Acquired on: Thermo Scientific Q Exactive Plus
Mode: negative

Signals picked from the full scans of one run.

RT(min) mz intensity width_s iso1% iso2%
6.41 287.1868 2.2e5 3 15 -
6.42 187.0073 2.4e5 4 9 6
6.44 563.2926 1.2e5 8 27 9
6.44 441.1983 9.2e4 3 19 -
6.44 314.2090 8.3e4 4 13 -
6.45 206.0826 1.1e5 4 14 -
6.46 252.0340 1.4e5 3 12 -
6.48 146.9661 4.5e5 10 - -
6.48 517.2507 2.6e5 3 24 -
6.48 259.1191 8.5e4 8 17 -
6.50 357.2148 1.1e5 5 17 -
6.51 212.0932 3.1e5 3 10 -
6.51 293.0995 1.1e5 3 12 -
6.51 358.1989 8.9e4 3 - -
6.52 163.0403 4.5e5 8 - -
6.52 201.1136 1.1e5 9 11 -
6.54 245.1397 2.5e5 8 13 -
6.55 115.0765 5.7e5 3 6 -
6.55 244.0442 1.2e5 4 - -
6.55 227.0541 1.1e5 4 10 -
6.56 348.0953 3.0e5 4 15 -
6.56 331.1052 2.8e5 3 14 -
6.56 330.2039 1.5e5 3 16 -
6.57 215.0929 2.1e5 7 11 -
6.58 343.0826 1.3e5 3 20 -
6.59 381.1922 2.6e5 2 20 -
6.59 331.1193 1.1e5 3 16 -
6.59 394.1146 7.4e4 3 17 -
6.60 300.1932 1.3e5 3 15 -
6.60 247.1190 1.8e5 4 11 -
6.60 485.2246 7.6e4 6 23 -
6.62 289.0834 2.5e5 4 16 -
6.64 135.0454 6.5e5 4 7 -
6.64 146.9661 4.5e5 7 - -
6.64 261.1348 3.4e5 3 13 -
6.64 179.0353 2.4e5 4 10 -
6.64 229.1448 2.3e5 4 13 -
6.64 186.1139 1.3e5 4 - -
6.66 275.1042 3.9e5 3 14 -
6.66 329.1246 1.4e5 4 14 -
